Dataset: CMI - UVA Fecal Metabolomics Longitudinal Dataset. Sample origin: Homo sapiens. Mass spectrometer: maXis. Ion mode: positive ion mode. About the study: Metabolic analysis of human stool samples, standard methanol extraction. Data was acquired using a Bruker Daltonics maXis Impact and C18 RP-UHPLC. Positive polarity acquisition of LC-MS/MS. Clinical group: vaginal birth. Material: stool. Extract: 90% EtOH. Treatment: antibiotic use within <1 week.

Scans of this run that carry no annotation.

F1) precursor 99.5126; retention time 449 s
79.0004 9
81.0329 6
83.9992 8
84.9974 9
85.0163 10
88.0044 23
89.0015 20
97.0108 100

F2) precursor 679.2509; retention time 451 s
120.0805 11
149.0621 10
327.1336 13
337.1068 49
338.1098 24
365.1392 100
366.1359 15
432.7544 12
472.2086 13
664.6247 10

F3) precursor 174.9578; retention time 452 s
105.0326 14
114.9567 20
128.9606 13
132.9640 12
133.9321 100
135.9308 31
150.9529 13
151.9438 13
154.9624 19
160.9521 14

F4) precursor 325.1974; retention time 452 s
138.0628 14
145.0915 13
196.9893 18
210.8801 23
228.8864 18
233.9016 30
243.8888 43
261.8964 100
279.9102 77
318.8739 14

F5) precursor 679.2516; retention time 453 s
133.0922 10
209.0120 9
254.2802 10
291.1529 10
337.1050 48
365.1371 100
366.1433 26
425.8147 9
459.1995 9
664.6602 10

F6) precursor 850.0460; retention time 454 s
124.0832 7
153.0023 10
243.9480 7
250.9110 7
299.9361 9
543.9576 14
675.9866 7
807.8486 10
808.0026 100
809.0019 19

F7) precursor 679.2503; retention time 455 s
140.0703 9
171.0079 9
280.0319 11
337.1131 17
365.1408 100
366.1378 15
385.0318 11
480.4350 10
675.4916 11
677.4464 14

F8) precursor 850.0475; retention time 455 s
227.9331 18
245.9404 21
247.9306 15
266.2631 15
299.9315 21
353.9729 17
563.4161 16
807.9983 100
809.0049 47
810.0334 16

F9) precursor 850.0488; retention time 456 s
82.9433 10
141.1669 12
143.0732 10
248.9133 19
462.0142 11
516.2997 10
675.9786 28
808.0015 100
809.0059 27
810.0585 10

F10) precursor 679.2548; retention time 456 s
147.1165 14
156.0189 12
213.1703 11
233.2375 12
337.1077 74
350.2274 12
365.1343 100
366.1379 55
677.4683 15
677.5057 11

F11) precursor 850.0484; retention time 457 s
204.9959 11
210.9217 12
227.9307 11
228.9142 12
243.9428 14
245.9365 12
319.9368 17
402.4328 9
808.0011 100
809.0056 18

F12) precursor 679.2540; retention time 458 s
110.0961 8
125.0072 9
145.9185 8
184.1254 8
243.0946 17
337.1089 34
363.1748 10
365.1389 100
366.1421 20
637.3123 8

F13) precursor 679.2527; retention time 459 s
101.1024 7
320.1743 8
337.1071 48
338.1133 28
353.0419 7
365.1372 100
366.1396 33
367.1414 12
450.7489 8
459.3277 9

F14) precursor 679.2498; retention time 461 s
155.0074 12
223.2386 11
265.2539 11
337.1044 45
338.1049 12
353.2934 11
365.1429 100
366.1337 22
634.8090 11
677.4520 14

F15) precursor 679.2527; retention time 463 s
200.0002 14
336.2194 13
337.0965 48
338.1123 13
365.1404 100
366.1418 36
435.2251 13
531.0484 15
542.3176 13
676.4186 15

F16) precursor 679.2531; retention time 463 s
105.0109 13
193.0047 13
205.1093 11
337.1075 35
365.1373 100
366.1433 20
378.3789 11
389.7271 16
516.1277 12
593.2562 14

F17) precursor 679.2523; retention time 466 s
115.0761 15
117.0872 14
234.1866 11
264.2716 19
337.1084 94
338.1111 18
365.1373 100
366.1377 39
367.1588 16
677.4486 24

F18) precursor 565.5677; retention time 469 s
281.2937 42
282.2829 98
283.2868 20
299.3007 46
300.3167 14
309.3306 38
310.3106 100
311.3173 23
327.3387 46
565.5746 60

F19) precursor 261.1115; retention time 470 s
115.9618 6
140.0777 9
140.8931 7
141.0895 9
200.8770 6
217.8839 6
229.0869 6
233.9036 16
237.9078 14
261.1134 100

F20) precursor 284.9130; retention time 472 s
83.0839 31
115.9645 51
116.9726 36
210.8771 37
243.8898 47
251.9125 53
261.8966 100
262.8977 53
263.8885 36
281.9072 36

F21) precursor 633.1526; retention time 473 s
90.9816 5
227.0425 7
287.0114 8
325.1145 5
337.1117 5
348.1843 5
357.0703 8
373.1075 11
631.4324 11
633.1514 100

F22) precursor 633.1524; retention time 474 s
207.0359 6
223.0641 5
225.0566 5
355.0744 8
356.0726 3
357.0748 9
358.0681 3
373.1005 3
374.1019 4
633.1505 100

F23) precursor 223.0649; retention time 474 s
84.9446 29
133.0135 31
141.9306 33
157.9533 33
191.0022 77
199.0508 32
201.9693 31
207.0360 43
209.0125 100
223.0628 47

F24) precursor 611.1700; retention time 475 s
223.0648 30
225.0429 23
281.0535 14
285.0103 46
299.0616 14
355.0694 100
356.0781 27
371.1018 37
372.0968 15
609.3598 52

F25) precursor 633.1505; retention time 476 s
168.0583 6
207.0276 6
233.9053 5
285.0310 7
286.0161 7
299.0652 6
355.0742 7
357.0648 6
373.0976 5
633.1513 100

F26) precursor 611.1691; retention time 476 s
207.0337 56
223.0650 80
225.0425 92
267.0020 56
285.0124 73
355.0713 100
371.1015 92
372.1009 73
429.0923 48
609.3698 92

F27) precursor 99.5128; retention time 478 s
78.9987 15
80.9978 8
87.0064 6
88.0054 61
89.0041 7
97.0102 100
97.0327 8
98.0075 10

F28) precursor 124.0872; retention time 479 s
83.0603 15
89.0375 6
101.9486 6
107.0626 13
115.9626 24
116.9759 6
119.9552 6
124.0890 100

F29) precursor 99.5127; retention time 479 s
78.9981 11
79.9973 11
88.0037 82
96.9529 8
97.0094 100
98.0077 17

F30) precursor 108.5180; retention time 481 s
78.9986 52
79.0534 13
88.0048 68
89.0027 40
91.0559 29
97.0113 58
106.0177 100
107.0152 56

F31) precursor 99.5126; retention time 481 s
78.9998 16
88.0039 44
88.9867 6
97.0100 100
98.0091 11

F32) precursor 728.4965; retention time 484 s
81.0308 7
108.0883 10
117.0921 14
157.1305 5
166.1269 7
175.1381 9
195.1527 6
244.1709 6
390.2568 6
728.4954 100

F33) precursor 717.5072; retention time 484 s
99.0799 60
117.0932 67
157.1066 80
186.1251 100
215.1465 51
233.1799 59
389.2538 88
447.2934 60
505.3321 53
563.3762 85

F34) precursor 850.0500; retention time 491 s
212.9159 7
245.9353 11
248.9139 6
299.9257 5
451.9591 7
563.9657 6
675.9843 15
808.0047 100
809.0085 18
850.0423 8

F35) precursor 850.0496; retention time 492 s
190.9084 8
227.9279 17
245.9369 11
246.9258 13
264.2681 9
299.9326 8
319.9428 9
471.9557 7
808.0048 100
808.9986 12

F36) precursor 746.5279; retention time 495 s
81.0293 56
87.0470 78
117.0965 62
186.1245 100
233.1776 73
447.2899 55
505.3376 69
563.3833 76
621.4190 84
622.4319 59

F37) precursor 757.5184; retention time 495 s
80.9494 4
115.0767 4
179.0791 3
184.0731 4
186.1208 4
215.1384 3
233.1822 4
271.1620 5
351.2675 3
757.5213 100

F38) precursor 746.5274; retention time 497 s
81.0320 65
99.0799 68
117.0904 75
157.1051 47
175.1341 75
186.1239 100
389.2552 61
447.2964 81
505.3392 63
621.4203 44

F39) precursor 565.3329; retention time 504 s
95.0867 35
125.9589 15
281.2859 33
282.2829 100
283.2802 27
299.3097 22
310.3096 45
311.3008 33
327.3375 21
328.3418 15

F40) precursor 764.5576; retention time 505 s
81.0731 19
87.0427 19
99.0804 49
100.0845 26
108.0866 65
115.0771 45
117.0904 92
137.1085 29
175.1359 100
233.1806 37

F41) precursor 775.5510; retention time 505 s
117.0909 91
157.1063 100
175.1322 69
184.0816 53
186.1276 53
447.2951 38
505.3228 38
621.4182 45
679.4476 44
693.9929 35

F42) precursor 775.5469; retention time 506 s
81.0304 63
87.0433 65
117.0910 92
186.1238 80
389.2534 62
447.2919 100
505.3401 91
563.3793 59
621.4191 94
679.4612 74

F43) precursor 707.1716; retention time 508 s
117.0936 7
207.0328 7
286.0145 6
300.0650 8
301.0657 9
356.0877 6
430.0926 7
431.0899 6
622.0292 9
707.1703 100

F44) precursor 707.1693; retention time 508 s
149.0456 11
225.0732 9
285.0073 9
299.0590 13
355.0730 10
359.0247 8
365.1339 10
371.0959 10
373.0939 8
707.1700 100

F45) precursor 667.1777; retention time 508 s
87.0448 59
99.0801 51
108.0850 37
115.0773 40
117.0928 100
175.1336 50
225.0445 31
233.1786 36
239.0976 35
355.0716 42

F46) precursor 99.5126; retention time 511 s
78.9968 25
83.9964 27
88.0046 71
89.0012 15
97.0091 100
97.9891 8
98.0076 12

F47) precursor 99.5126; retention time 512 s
75.9258 7
78.9985 7
83.9972 24
88.0042 100
89.0036 20
97.0093 96
98.0098 16

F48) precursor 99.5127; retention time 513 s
78.9991 12
79.9989 11
88.0048 41
89.0021 50
97.0100 100
98.0070 53

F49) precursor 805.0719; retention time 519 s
81.0322 73
87.0429 67
99.0809 89
117.0909 71
175.1346 96
186.1259 100
389.2495 87
447.2994 89
505.3376 93
563.3849 83

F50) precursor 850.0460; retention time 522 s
175.9872 12
226.9105 9
227.9301 22
228.9119 12
236.9629 13
245.9386 13
675.9879 23
808.0048 100
809.0024 26
810.0063 8

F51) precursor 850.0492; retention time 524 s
175.9967 8
182.9710 8
243.9380 12
245.9362 32
246.9292 9
675.9789 13
693.9949 11
807.9994 100
809.0049 21
831.5967 10

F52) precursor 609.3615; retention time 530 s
83.0881 9
137.1359 8
152.0062 7
207.0692 6
261.1181 6
267.9465 6
308.8649 5
371.2342 7
563.3513 6
609.3623 100

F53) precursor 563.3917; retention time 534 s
117.0946 42
125.1353 28
157.1048 31
186.1342 27
282.2846 48
283.2875 26
309.3368 34
310.3113 100
409.2654 32
447.2964 60

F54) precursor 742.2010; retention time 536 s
117.0917 29
147.0689 26
149.0498 32
167.0551 23
281.0520 34
299.0617 100
300.0614 20
301.0681 17
324.9866 18
344.9799 23

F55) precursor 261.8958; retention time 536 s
107.0830 55
145.0741 50
160.9893 70
183.0971 57
210.0224 47
220.8788 48
226.2199 100
233.8990 97
245.2285 48
252.9003 53

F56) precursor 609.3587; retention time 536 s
97.0695 5
125.0992 5
173.1506 5
199.0601 9
219.1379 6
247.2432 7
365.1200 5
535.2990 5
607.5391 6
609.3626 100

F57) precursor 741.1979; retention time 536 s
117.0920 34
239.0965 26
281.0497 23
299.0625 100
300.0633 31
355.0727 20
359.0337 36
360.0341 18
415.0389 22
503.1046 21

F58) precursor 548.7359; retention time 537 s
83.0398 10
99.0784 20
108.0865 19
117.0915 100
137.1081 9
157.1242 12
175.1368 35
298.3526 9
362.2880 9
525.4995 11

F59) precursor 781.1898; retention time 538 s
117.0909 39
225.0442 33
282.0449 18
285.0182 21
299.0667 28
371.1002 26
372.1046 24
430.0826 20
693.9949 70
781.1920 100

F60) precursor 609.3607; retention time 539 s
94.0670 5
135.0389 4
155.0309 5
264.2681 4
266.2682 5
295.1567 7
329.3220 4
351.1885 5
590.5851 5
609.3607 100

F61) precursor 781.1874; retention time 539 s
115.0771 20
117.0915 43
157.1255 19
266.9956 22
299.0622 56
356.0784 19
371.1035 30
372.1031 26
693.9966 100
781.1862 95

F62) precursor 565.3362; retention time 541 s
108.0876 17
219.2224 7
281.3009 8
282.2809 25
299.3057 8
309.3268 19
310.3126 15
311.3205 15
327.3409 23
565.3349 100

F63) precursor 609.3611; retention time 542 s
90.0621 8
123.0422 7
123.1252 9
180.0660 7
181.0805 7
184.0665 7
184.0858 7
311.2978 9
345.1625 9
609.3655 100

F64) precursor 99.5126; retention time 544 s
78.9993 7
79.9983 4
88.0038 45
89.0028 7
97.0098 100
97.9523 6
98.0096 8

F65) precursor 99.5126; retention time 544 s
78.9978 13
88.0036 40
89.0047 12
92.9478 6
97.0097 100
98.0092 23

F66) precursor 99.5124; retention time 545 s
78.9981 19
83.9946 7
88.0042 45
89.0009 34
93.0025 7
97.0094 100
97.9576 7
98.0072 18

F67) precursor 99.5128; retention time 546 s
84.0463 13
88.0047 82
97.0097 100
97.9986 23

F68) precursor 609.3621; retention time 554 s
135.1185 6
184.0681 5
185.1318 4
266.2846 5
331.1357 4
375.1653 4
477.2235 4
592.6020 5
594.6205 4
609.3630 100

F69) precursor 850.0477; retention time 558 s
228.9082 9
245.9404 15
246.9206 13
248.9149 9
283.2626 10
563.9771 11
675.9848 10
808.0038 100
809.0004 18
850.0477 10

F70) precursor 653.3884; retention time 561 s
215.0886 6
260.0872 6
264.2697 29
265.2811 11
309.2744 7
311.2932 7
337.1104 20
338.1073 13
613.9632 6
653.3829 100

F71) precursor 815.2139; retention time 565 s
167.0573 19
225.0458 32
239.0983 34
285.0085 39
299.0620 92
300.0615 28
301.0578 21
355.0720 100
356.0706 23
357.0648 34

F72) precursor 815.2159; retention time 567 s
167.0572 27
225.0461 22
239.0963 55
264.2675 19
266.9991 21
299.0627 73
355.0714 100
356.0708 25
357.0697 19
429.0906 25

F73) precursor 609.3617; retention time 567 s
79.0651 8
87.0444 7
108.0852 8
115.0771 10
117.0941 22
137.1047 4
175.1349 14
310.3114 5
563.5518 4
609.3615 100

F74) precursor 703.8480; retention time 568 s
87.0439 23
99.0811 36
101.0959 17
108.0862 60
115.0759 39
117.0916 100
157.1217 16
166.1302 22
175.1347 43
233.1743 18

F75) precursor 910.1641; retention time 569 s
87.0442 42
99.0800 38
108.0858 25
115.0759 57
117.0916 100
137.1092 29
157.1228 23
166.1292 38
175.1327 82
233.1755 46

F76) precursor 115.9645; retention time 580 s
76.0400 9
76.9323 10
86.9393 7
87.0627 13
92.9493 68
106.9612 8
110.9576 18
115.9662 100

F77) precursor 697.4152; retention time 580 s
108.0859 6
113.0617 7
115.0757 10
147.1207 5
151.1125 6
173.1540 7
271.1594 8
422.2250 7
425.2662 5
697.4174 100

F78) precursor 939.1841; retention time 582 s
87.0460 29
99.0804 37
101.0973 33
108.0877 33
115.0739 37
117.0912 100
137.1064 35
166.1279 33
175.1344 48
233.1759 33

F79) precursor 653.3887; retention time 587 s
87.0413 7
252.2677 8
264.2727 53
265.2742 13
282.2780 17
337.1068 13
614.6337 7
632.6340 14
633.6358 8
653.3912 100

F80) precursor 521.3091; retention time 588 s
168.0569 8
188.0987 7
208.0412 10
223.0653 15
223.1167 6
225.0437 22
283.0303 6
299.0640 23
476.4059 10
521.3103 100

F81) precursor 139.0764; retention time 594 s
80.9290 5
85.0246 6
95.0868 11
97.0664 7
99.0612 5
105.0719 5
116.0291 8
120.0808 6
130.9355 3
139.0767 100
